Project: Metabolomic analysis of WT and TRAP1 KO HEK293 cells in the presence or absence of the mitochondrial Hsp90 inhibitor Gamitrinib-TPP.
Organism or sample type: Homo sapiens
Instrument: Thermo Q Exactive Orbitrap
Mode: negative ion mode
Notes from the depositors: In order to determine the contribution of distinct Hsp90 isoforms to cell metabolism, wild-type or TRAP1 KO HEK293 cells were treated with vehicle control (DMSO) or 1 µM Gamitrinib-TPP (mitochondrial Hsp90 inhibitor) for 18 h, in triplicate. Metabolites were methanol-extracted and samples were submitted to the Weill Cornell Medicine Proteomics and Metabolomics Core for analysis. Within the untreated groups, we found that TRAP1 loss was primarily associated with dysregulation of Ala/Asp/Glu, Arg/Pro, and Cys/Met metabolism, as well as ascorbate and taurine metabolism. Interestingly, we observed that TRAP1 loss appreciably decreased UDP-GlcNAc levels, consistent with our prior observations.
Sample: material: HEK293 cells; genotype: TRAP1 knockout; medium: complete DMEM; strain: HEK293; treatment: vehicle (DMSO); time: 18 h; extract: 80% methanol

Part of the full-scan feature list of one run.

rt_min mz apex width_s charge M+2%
21.46 102.020 4.4e5 5 - -
21.46 109.041 4.4e5 15 - -
21.46 96.009 4.3e5 10 - -
21.46 111.020 4.3e5 5 1 -
21.46 95.025 4.2e5 5 - -
21.46 96.970 4.1e5 8 - -
21.46 113.036 3.9e5 5 - -
21.46 122.036 3.6e5 10 1 -
21.46 108.020 3.3e5 5 - -
21.48 117.019 1.2e6 5 1 -
21.48 133.014 1.1e6 5 1 14
21.48 128.035 4.1e5 5 1 -
21.48 137.036 4.1e5 5 - -
21.48 134.036 4.1e5 5 - -
21.48 125.036 3.8e5 5 - -
21.48 182.964 3.2e5 5 - -
21.55 98.025 2.2e6 6 - -
21.55 85.004 7.8e5 10 - -
21.55 92.025 6.2e5 10 - -
21.55 100.999 4.1e5 9 - -
21.55 90.010 3.9e5 9 - -
21.55 93.009 3.2e5 10 - -
21.57 137.036 3.2e5 9 - -
21.65 126.965 6.0e5 15 - -
21.81 165.986 5.1e6 8 1 -
21.81 196.984 3.0e6 8 1 -
21.81 349.978 2.4e6 8 1 12
21.81 126.965 1.5e6 8 - -
21.81 451.975 9.3e5 8 1 -
21.81 145.963 7.6e5 7 - -
21.81 246.981 4.0e5 7 - -
